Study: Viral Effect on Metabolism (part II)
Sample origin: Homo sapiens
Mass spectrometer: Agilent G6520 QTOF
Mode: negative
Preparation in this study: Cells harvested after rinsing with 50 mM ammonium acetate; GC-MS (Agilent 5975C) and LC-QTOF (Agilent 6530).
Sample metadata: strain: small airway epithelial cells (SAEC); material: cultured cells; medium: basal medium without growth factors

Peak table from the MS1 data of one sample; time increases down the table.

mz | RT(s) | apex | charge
248.051 | 14 | 1.7e3 | -
194.935 | 14 | 1.3e3 | -
286.911 | 16 | 1.2e3 | -
263.044 | 18 | 2.0e3 | -
174.954 | 20 | 1.4e3 | -
280.984 | 22 | 2.8e3 | -
230.990 | 23 | 2.9e3 | -
480.968 | 23 | 1.0e3 | -
263.040 | 28 | 2.5e3 | -
202.056 | 29 | 1.4e3 | -
194.060 | 29 | 1.1e3 | -
327.018 | 32 | 1.4e3 | -
263.102 | 33 | 1.1e3 | -
327.015 | 34 | 1.7e3 | -
248.052 | 34 | 1.6e3 | -
210.921 | 34 | 1.2e3 | -
194.056 | 34 | 1.1e3 | -
165.020 | 37 | 1.2e3 | -
347.011 | 39 | 1.1e3 | -
312.987 | 41 | 1.1e3 | -
365.110 | 41 | 1.1e3 | -
156.952 | 42 | 1.2e3 | -
351.091 | 43 | 1.4e3 | 1
276.051 | 45 | 1.2e3 | -
344.986 | 48 | 1.3e3 | -
235.001 | 48 | 1.1e3 | -
194.938 | 49 | 1.4e3 | -
365.263 | 50 | 1.4e3 | -
186.975 | 51 | 1.1e3 | -
330.984 | 54 | 1.9e3 | -
265.027 | 54 | 1.3e3 | -
287.100 | 55 | 1.0e3 | -
234.047 | 58 | 1.2e3 | -
480.969 | 59 | 1.2e3 | -
882.997 | 59 | 1.1e3 | -
263.041 | 60 | 2.2e3 | -
265.149 | 60 | 1.3e3 | -
194.936 | 61 | 1.3e3 | -
248.049 | 62 | 1.8e3 | -
220.064 | 64 | 1.3e3 | -
165.023 | 64 | 1.1e3 | -
318.149 | 64 | 1.0e3 | -
312.986 | 66 | 1.1e3 | -
344.986 | 67 | 1.3e3 | -
286.048 | 67 | 1.0e3 | -
208.934 | 68 | 1.7e3 | -
444.971 | 68 | 1.7e3 | -
307.010 | 69 | 1.4e3 | -
265.145 | 70 | 1.1e3 | -
248.054 | 71 | 1.6e3 | -
220.067 | 71 | 1.1e3 | -
271.014 | 75 | 1.1e3 | -
276.047 | 77 | 1.0e3 | -
248.049 | 78 | 1.8e3 | -
257.045 | 79 | 1.1e3 | -
530.964 | 79 | 1.0e3 | -
255.027 | 80 | 2.3e3 | -
530.965 | 80 | 1.2e3 | -
307.014 | 81 | 1.5e3 | -
286.103 | 82 | 2.3e3 | -
291.104 | 84 | 1.4e3 | -
316.061 | 84 | 1.0e3 | -
280.984 | 85 | 2.9e3 | -
174.956 | 85 | 1.3e3 | -
263.039 | 87 | 2.3e3 | -
380.975 | 87 | 1.8e3 | -
480.971 | 87 | 1.4e3 | -
194.986 | 87 | 1.1e3 | -
276.049 | 88 | 1.1e3 | -
327.015 | 90 | 1.6e3 | -
234.047 | 90 | 1.2e3 | -
194.982 | 90 | 1.1e3 | -
265.028 | 90 | 1.1e3 | -
265.146 | 91 | 1.0e3 | -
426.286 | 92 | 3.4e3 | -
424.306 | 92 | 1.0e3 | -
230.990 | 93 | 3.2e3 | -
341.029 | 93 | 1.5e3 | -
534.305 | 93 | 1.2e3 | -
186.975 | 93 | 1.1e3 | -
452.338 | 94 | 2.0e3 | -
311.167 | 94 | 1.1e3 | -
450.357 | 95 | 3.6e3 | 1
194.938 | 95 | 1.3e3 | -
269.245 | 95 | 1.3e3 | -
599.507 | 96 | 1.1e3 | 1
286.910 | 96 | 1.1e3 | -
365.266 | 97 | 1.6e3 | -
422.326 | 97 | 1.6e3 | 1
183.007 | 97 | 1.4e3 | -
427.288 | 97 | 1.1e3 | -
538.519 | 98 | 2.3e3 | -
60.994 | 98 | 1.5e3 | -
386.818 | 98 | 1.0e3 | -
536.503 | 99 | 3.4e3 | 1
205.159 | 99 | 2.8e3 | -
242.177 | 99 | 2.5e3 | -
596.524 | 99 | 2.2e3 | 1
343.172 | 99 | 1.9e3 | -
598.536 | 99 | 1.6e3 | -
336.327 | 99 | 1.5e3 | -
373.294 | 99 | 1.5e3 | -
401.326 | 99 | 1.1e3 | -
165.039 | 100 | 3.7e3 | 1
239.060 | 100 | 3.6e3 | -
313.077 | 100 | 3.5e3 | 1
225.080 | 100 | 2.2e3 | -
287.099 | 100 | 1.2e3 | -
237.089 | 100 | 1.0e3 | -
223.028 | 101 | 3.1e3 | -
842.585 | 101 | 2.8e3 | -
388.814 | 101 | 1.3e3 | -
236.177 | 101 | 1.1e3 | -
932.602 | 101 | 1.0e3 | -
814.557 | 102 | 2.4e3 | 1
830.604 | 102 | 1.2e3 | -
832.597 | 102 | 1.0e3 | -
750.546 | 103 | 1.5e3 | -
803.574 | 103 | 1.1e3 | -
767.528 | 104 | 2.9e3 | -
780.569 | 104 | 2.7e3 | -
781.475 | 104 | 2.3e3 | -
564.341 | 104 | 2.1e3 | -
623.369 | 104 | 1.6e3 | -
752.539 | 104 | 1.6e3 | -
633.392 | 104 | 1.5e3 | -
693.444 | 104 | 1.5e3 | -
729.430 | 104 | 1.4e3 | -
647.369 | 104 | 1.3e3 | -
580.351 | 104 | 1.3e3 | -
603.347 | 104 | 1.2e3 | -
428.265 | 104 | 1.1e3 | -
826.528 | 104 | 1.1e3 | -
824.510 | 104 | 1.1e3 | -
809.452 | 104 | 1.0e3 | -
755.456 | 105 | 3.6e3 | 1
736.523 | 105 | 3.5e3 | -
734.529 | 105 | 3.3e3 | -
735.534 | 105 | 3.3e3 | -
738.502 | 105 | 3.0e3 | -
334.145 | 105 | 2.6e3 | -
767.523 | 105 | 2.5e3 | -
556.326 | 105 | 2.5e3 | -
616.466 | 105 | 2.4e3 | -
554.335 | 105 | 1.9e3 | -
590.348 | 105 | 1.8e3 | -
361.191 | 105 | 1.7e3 | -
795.548 | 105 | 1.6e3 | -
773.466 | 105 | 1.6e3 | -
757.441 | 105 | 1.6e3 | -
739.481 | 105 | 1.5e3 | -
618.481 | 105 | 1.4e3 | -
730.525 | 105 | 1.4e3 | -
584.347 | 105 | 1.3e3 | -
781.562 | 105 | 1.1e3 | -
306.153 | 105 | 1.0e3 | -
473.281 | 106 | 3.5e3 | -
414.253 | 106 | 3.4e3 | -
205.054 | 106 | 2.9e3 | -
174.059 | 106 | 2.8e3 | -
418.251 | 106 | 2.6e3 | -
391.239 | 106 | 2.2e3 | -
365.111 | 106 | 1.9e3 | -
419.250 | 106 | 1.6e3 | -
500.264 | 106 | 1.5e3 | -
565.326 | 106 | 1.4e3 | -
667.416 | 106 | 1.4e3 | -
350.114 | 106 | 1.4e3 | -
733.539 | 106 | 1.4e3 | -
505.278 | 106 | 1.3e3 | -
662.363 | 106 | 1.3e3 | -
798.496 | 106 | 1.3e3 | -
269.044 | 106 | 1.3e3 | -
557.316 | 106 | 1.3e3 | -
600.367 | 106 | 1.1e3 | -
392.239 | 106 | 1.1e3 | -
406.244 | 106 | 1.1e3 | -
383.119 | 106 | 1.0e3 | -
663.353 | 107 | 3.1e3 | -
635.361 | 107 | 3.0e3 | 1
592.331 | 107 | 2.8e3 | 1
502.250 | 107 | 2.8e3 | -
463.284 | 107 | 2.7e3 | -
517.285 | 107 | 2.6e3 | -
255.026 | 107 | 2.4e3 | -
388.134 | 107 | 2.3e3 | -
446.266 | 107 | 2.1e3 | -
531.290 | 107 | 1.9e3 | 1
318.150 | 107 | 1.9e3 | -
486.254 | 107 | 1.8e3 | -
621.349 | 107 | 1.8e3 | -
262.074 | 107 | 1.8e3 | -
501.278 | 107 | 1.8e3 | -
625.386 | 107 | 1.7e3 | -
460.283 | 107 | 1.7e3 | -
430.250 | 107 | 1.7e3 | -
528.278 | 107 | 1.5e3 | -
619.345 | 107 | 1.3e3 | -
61.989 | 107 | 1.3e3 | -
477.299 | 107 | 1.3e3 | -
